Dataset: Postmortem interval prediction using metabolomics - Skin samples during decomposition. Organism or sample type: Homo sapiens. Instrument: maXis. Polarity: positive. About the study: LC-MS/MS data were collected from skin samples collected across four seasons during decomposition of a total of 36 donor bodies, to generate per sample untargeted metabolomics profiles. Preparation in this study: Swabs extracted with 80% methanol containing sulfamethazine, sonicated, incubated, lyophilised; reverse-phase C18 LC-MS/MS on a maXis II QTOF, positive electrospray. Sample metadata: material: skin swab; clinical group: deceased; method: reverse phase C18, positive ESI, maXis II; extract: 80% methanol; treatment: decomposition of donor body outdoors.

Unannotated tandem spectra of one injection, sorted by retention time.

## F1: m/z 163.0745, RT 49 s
strong (>30%): 105.036 163.078
medium (5-30%): 104.989 106.036 127.052 127.074 145.062

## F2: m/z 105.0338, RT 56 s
strong (>30%): 105.035
medium (5-30%): 96.293

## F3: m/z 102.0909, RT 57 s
strong (>30%): 102.089
medium (5-30%): 101.069

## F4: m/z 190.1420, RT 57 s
strong (>30%): 190.143
medium (5-30%): 99.084 105.021 112.118 129.100 130.116 134.989 172.109 172.133 173.116 173.145 181.039

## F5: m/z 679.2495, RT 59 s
strong (>30%): 337.104 365.138
medium (5-30%): 338.084 338.111 365.063 366.136
weak (<5%): 259.046 338.054 339.111 364.967 367.145 434.041 441.209

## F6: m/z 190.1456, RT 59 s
strong (>30%): 91.050 109.061 109.101 130.131 172.138 173.084 173.141
medium (5-30%): 137.070 163.055 171.124

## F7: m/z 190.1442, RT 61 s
strong (>30%): 190.144
medium (5-30%): 95.089 112.107 114.088 130.116 155.064 167.107 171.126 172.134 173.057 173.081
weak (<5%): 145.028 153.070

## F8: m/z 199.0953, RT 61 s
strong (>30%): 105.035 111.083 125.061 135.080 172.960
medium (5-30%): 183.104

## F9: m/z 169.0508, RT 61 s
strong (>30%): 95.047 151.079

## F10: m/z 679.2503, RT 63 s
strong (>30%): 337.107 365.136
medium (5-30%): 338.114 366.140
weak (<5%): 365.038 367.147

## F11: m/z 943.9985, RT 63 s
strong (>30%): 943.998
medium (5-30%): 304.912 306.854 323.113 324.068 335.133 337.116 354.972 362.900 368.450 440.083 478.137 566.082 651.876 723.948 762.199
weak (<5%): 423.434 468.924

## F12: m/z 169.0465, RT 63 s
strong (>30%): 169.050
medium (5-30%): 99.078 105.036 109.033 109.066 137.027 141.051 142.019 154.965

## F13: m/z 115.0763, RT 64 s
strong (>30%): 115.073
medium (5-30%): 97.065

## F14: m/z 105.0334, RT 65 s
strong (>30%): 105.035
weak (<5%): 101.018

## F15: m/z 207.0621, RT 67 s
strong (>30%): 105.035 106.020 131.067 176.042 180.980 196.982

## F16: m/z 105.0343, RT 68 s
strong (>30%): 105.031
medium (5-30%): 104.056 104.100

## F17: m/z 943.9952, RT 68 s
strong (>30%): 943.995
medium (5-30%): 224.065 241.102 340.131 365.151 402.969 438.018 438.967 443.909 497.086 540.929 772.520 906.871
weak (<5%): 236.798 340.206 391.794 454.438 941.234

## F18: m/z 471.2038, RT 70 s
strong (>30%): 261.111 337.102
medium (5-30%): 153.045 196.103 202.083 205.051 224.105 233.068 234.077 243.148 256.015 261.272 262.119 281.136 304.054 326.988 338.110 469.277

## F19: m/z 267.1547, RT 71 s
strong (>30%): 202.972 251.085 267.155
medium (5-30%): 125.095 174.021 205.033 209.123 211.193 249.098 249.140 249.167

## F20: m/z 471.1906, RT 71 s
strong (>30%): 261.110 337.091
medium (5-30%): 157.068 187.029 233.065 233.085 256.952 261.041 262.045 262.115 281.030 281.198 337.039 338.070 338.106 377.971 433.099 437.271

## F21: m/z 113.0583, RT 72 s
strong (>30%): 113.062
medium (5-30%): 95.039 95.052

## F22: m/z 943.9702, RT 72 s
strong (>30%): 943.975
medium (5-30%): 233.090 338.108 508.934 540.675 623.124 627.258 825.746 901.993
weak (<5%): 472.167 472.783 606.886 659.237 684.895 769.035 941.392

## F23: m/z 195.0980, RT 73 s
strong (>30%): 95.082 124.079 135.051 163.074 176.108 179.091

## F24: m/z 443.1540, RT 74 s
strong (>30%): 233.079
medium (5-30%): 90.092 101.056 234.088 238.123 240.069 253.013 259.028 261.103 329.176 337.013 353.125
weak (<5%): 157.084 227.077 235.013 271.097 311.082 407.180

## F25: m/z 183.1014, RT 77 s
strong (>30%): 183.099
medium (5-30%): 97.104 113.963 125.058 125.098 138.104 142.038 153.058 159.968 164.042 164.074 164.828 177.963 177.984
weak (<5%): 165.063

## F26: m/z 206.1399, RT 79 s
strong (>30%): 105.033 188.072 206.137
medium (5-30%): 156.097 163.035 165.007 165.029 188.125 189.083 197.052

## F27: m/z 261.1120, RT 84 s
strong (>30%): 132.109 143.103 164.979 189.125 216.157 228.172 243.024 243.166 244.162 245.211 259.112
medium (5-30%): 219.853 227.176

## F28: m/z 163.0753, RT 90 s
strong (>30%): 105.035 163.075

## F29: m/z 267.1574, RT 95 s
strong (>30%): 267.156
medium (5-30%): 119.074 155.027 160.936 161.134 163.115 173.053 191.104 210.096 221.134 231.077 239.075 245.036 247.995 248.119 249.154 251.143 265.134

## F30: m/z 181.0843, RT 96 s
strong (>30%): 181.084
weak (<5%): 93.065 105.034 115.039 130.968 135.076 135.110 139.045 141.957 165.087 177.981

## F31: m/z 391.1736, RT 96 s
strong (>30%): 233.077
medium (5-30%): 149.027 149.042 180.097 181.087 183.098 203.016 233.008 234.028 234.077 239.050 256.062 261.092 279.094 291.090 315.917 316.127 321.026

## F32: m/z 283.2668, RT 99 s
strong (>30%): 127.136 128.155 139.108 171.143 239.040 265.248
medium (5-30%): 91.052 127.103 149.130 151.123 165.095 167.145 168.158 195.174 213.188 223.131 228.211 247.218

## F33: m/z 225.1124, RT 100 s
strong (>30%): 225.115
medium (5-30%): 105.033 141.125 151.081 167.150 178.072 180.066 180.107 184.022 187.055 190.939 200.942 203.024 205.044 209.121 218.962
weak (<5%): 187.784

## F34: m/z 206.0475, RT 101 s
strong (>30%): 155.105 178.059

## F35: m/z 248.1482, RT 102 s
strong (>30%): 129.055 135.910 145.021 170.108 171.877 188.118 195.062 219.022 220.086 230.131 244.059

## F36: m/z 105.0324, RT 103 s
strong (>30%): 105.031
medium (5-30%): 104.106 104.987
weak (<5%): 105.074

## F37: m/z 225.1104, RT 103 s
strong (>30%): 173.074 189.079 197.134 199.097 206.079 207.056 207.178
medium (5-30%): 221.046

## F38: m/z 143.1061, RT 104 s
strong (>30%): 141.137 143.110
medium (5-30%): 98.104 125.061 126.088

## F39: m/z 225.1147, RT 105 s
strong (>30%): 98.972 99.082 107.049 109.109 147.041 149.059 168.110 169.129 178.111 185.050

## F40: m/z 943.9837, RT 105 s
strong (>30%): 943.992
medium (5-30%): 303.084 356.133 371.176 457.079 483.393 505.165 506.078 591.098 761.029 803.352 852.771 914.545
weak (<5%): 420.038 453.132 739.870 788.034

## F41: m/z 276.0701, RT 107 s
strong (>30%): 276.071
weak (<5%): 141.046 163.043 167.080 186.022 190.030 192.143 199.095 210.998 215.029 216.012 216.170 217.008 228.166 232.080 247.076 274.127 274.156

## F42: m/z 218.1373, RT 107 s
strong (>30%): 105.035 154.125 172.132 181.122 215.027 218.135
medium (5-30%): 79.909 100.043 127.098 154.082 155.107 178.997 183.093 185.117 199.106 201.032 202.145 203.134

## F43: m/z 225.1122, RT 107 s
strong (>30%): 225.110
medium (5-30%): 97.102 99.071 123.076 139.111 167.108 179.036 183.096 190.080 191.147 193.067 202.999 207.054

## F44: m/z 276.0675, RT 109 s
strong (>30%): 276.067
medium (5-30%): 102.055 105.032 137.067 142.076 162.119 189.099 203.056 205.038 217.020 230.046 230.066 247.039 260.096 267.043 270.233

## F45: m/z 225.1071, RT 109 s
strong (>30%): 225.109
medium (5-30%): 112.118 202.938 209.137

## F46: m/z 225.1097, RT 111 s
strong (>30%): 225.111
medium (5-30%): 111.078 127.053 140.121 147.052 151.076 165.023 167.078 183.063 207.155
weak (<5%): 165.070

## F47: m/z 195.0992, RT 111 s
strong (>30%): 114.073 172.981 176.112 177.073
medium (5-30%): 95.088

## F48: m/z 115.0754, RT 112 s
strong (>30%): 115.073
medium (5-30%): 97.066

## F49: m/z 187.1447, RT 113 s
strong (>30%): 187.144
medium (5-30%): 112.087 159.064 165.106 168.103 169.084 169.132 170.102 170.126 177.105 181.952

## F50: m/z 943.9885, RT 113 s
strong (>30%): 201.007 284.058 321.077 439.089 499.138 509.000 535.116 558.943 581.188 586.961 603.084 619.912 692.137 733.132 772.012 869.127 937.181
medium (5-30%): 90.945

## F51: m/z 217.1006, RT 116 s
strong (>30%): 144.085 183.104 217.104
medium (5-30%): 101.062 105.032 113.092 145.091 165.090 171.090 174.134 180.094 183.080 195.044 197.010 198.147 199.152 201.120 215.029

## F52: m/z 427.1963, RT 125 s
strong (>30%): 190.143 265.149 266.148
medium (5-30%): 158.069 175.108 188.099 201.128 202.092 207.102 215.001 225.069 226.102 229.179 235.119 247.053 247.142 254.107 349.109

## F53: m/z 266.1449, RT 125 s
strong (>30%): 91.052 105.058 107.088 145.094 147.077 163.073 171.076 173.103 183.115 189.109 195.968 199.058 203.107 229.126 239.153 247.082 247.120 249.148

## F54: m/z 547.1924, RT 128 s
strong (>30%): 337.105
medium (5-30%): 204.159 205.165 233.081 338.109
weak (<5%): 198.060 202.132 204.060 204.194 234.164 269.113 303.097 323.147 337.019 338.032 338.065 339.097 339.114

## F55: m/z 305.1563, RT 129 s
strong (>30%): 137.056 305.156
medium (5-30%): 113.062 116.073 120.082 138.064 160.099 175.066 175.099 181.066 191.124 213.054 234.085 241.164 273.097 285.054 286.158 303.082

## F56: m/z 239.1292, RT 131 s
strong (>30%): 105.032 163.055 163.078 239.133
medium (5-30%): 83.081 105.009 105.073 117.092 128.114 150.027 175.037 177.117 178.124 179.070 194.088 195.101 219.011 221.060

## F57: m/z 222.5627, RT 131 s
strong (>30%): 159.090 181.117 203.100 205.087 221.035
medium (5-30%): 112.098 149.019

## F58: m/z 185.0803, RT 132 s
strong (>30%): 185.079
medium (5-30%): 125.056 153.054 154.061
weak (<5%): 86.066 98.978 108.033 110.038 139.018 139.044 140.049 143.984 144.117 152.992 167.107 170.052

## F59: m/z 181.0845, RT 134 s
strong (>30%): 119.077 123.047 123.082 147.082 159.959 163.075 178.122
medium (5-30%): 141.075 165.115

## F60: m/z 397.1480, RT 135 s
strong (>30%): 209.079 397.144
medium (5-30%): 167.071 182.035 197.124 199.093 209.041 210.092 210.114 211.058 217.055 223.102 225.101 234.085 253.063 259.022 352.193
weak (<5%): 209.123

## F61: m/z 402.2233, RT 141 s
strong (>30%): 402.218
medium (5-30%): 97.031 165.062 189.130 190.143 200.101 233.081 250.183 252.065 267.184 276.165 307.128 335.148 339.155 375.138 384.180 384.246 389.041

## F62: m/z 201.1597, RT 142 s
strong (>30%): 201.160
medium (5-30%): 165.134 183.140 184.142 184.168
weak (<5%): 97.104 98.101 113.051 157.127 162.169 166.090 166.121 166.136 167.104 176.988 181.989 183.107 185.136

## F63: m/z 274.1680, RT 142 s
strong (>30%): 274.165
medium (5-30%): 88.041 101.056 153.052 153.072 160.063 167.110 169.082 183.094 198.157 200.155 203.073 214.145 216.157 228.161 232.150 237.098 256.165

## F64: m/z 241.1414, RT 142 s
strong (>30%): 241.140
medium (5-30%): 110.021 126.058 127.065 131.083 137.099 139.104 140.110 163.077 164.074 165.077 181.057 197.108 222.063 223.150 225.094 225.130 225.158

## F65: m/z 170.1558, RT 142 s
strong (>30%): 153.091 170.154
medium (5-30%): 93.065 97.104 98.102 99.044 125.104 126.131 127.073 142.053

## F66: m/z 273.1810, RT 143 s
strong (>30%): 273.182
medium (5-30%): 255.163
weak (<5%): 88.043 175.107 180.118 187.092 193.108 194.119 219.149 228.153 230.172 237.111 237.147 239.124 254.156 256.173 271.091 271.147

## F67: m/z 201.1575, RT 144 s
strong (>30%): 98.970 112.094 130.119 153.023 158.929 162.050 166.144 183.095 183.142 184.172 185.123
medium (5-30%): 153.808

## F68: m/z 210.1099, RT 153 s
strong (>30%): 105.036 149.060 210.110
medium (5-30%): 99.048 104.972 135.084 149.012 150.064 153.095 165.057 169.113 173.105 175.145 186.134 191.095 192.183 193.117 203.176

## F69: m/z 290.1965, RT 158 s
strong (>30%): 290.198
medium (5-30%): 96.090 109.031 128.106 130.039 141.083 152.075 155.088 158.101 212.158 213.039 230.172 253.145 254.167 270.206 272.156 273.207 288.152

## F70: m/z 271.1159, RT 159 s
strong (>30%): 96.045 137.019 139.113 173.097 175.103 181.069 193.116 211.014 212.139 213.027 234.143 245.065 247.022 249.066 254.200 255.216 265.020 269.104

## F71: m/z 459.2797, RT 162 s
strong (>30%): 133.087 177.111 459.273
medium (5-30%): 89.060 151.029 219.058 221.138 249.107 255.095 261.109 267.150 269.195 283.165 285.132 317.093 441.134 457.079 457.255

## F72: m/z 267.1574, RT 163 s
strong (>30%): 249.109 267.154
medium (5-30%): 171.110 185.055 185.112 188.073 189.077 221.138 231.140 233.118 245.125 248.136 248.158 249.025 250.119 251.081 265.142 265.196

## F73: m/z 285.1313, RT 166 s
strong (>30%): 285.134
medium (5-30%): 172.134 226.174 233.067 267.046 283.151
weak (<5%): 128.101 145.098 172.112 183.097 215.047 215.065 224.136 239.153 244.198 267.130 268.191 271.235

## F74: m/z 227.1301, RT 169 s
strong (>30%): 83.049 116.072 127.110 133.093 139.110 149.068 165.060 169.125 173.091 173.133 191.109 191.146 193.128 209.092 209.116 209.139 210.120 211.103
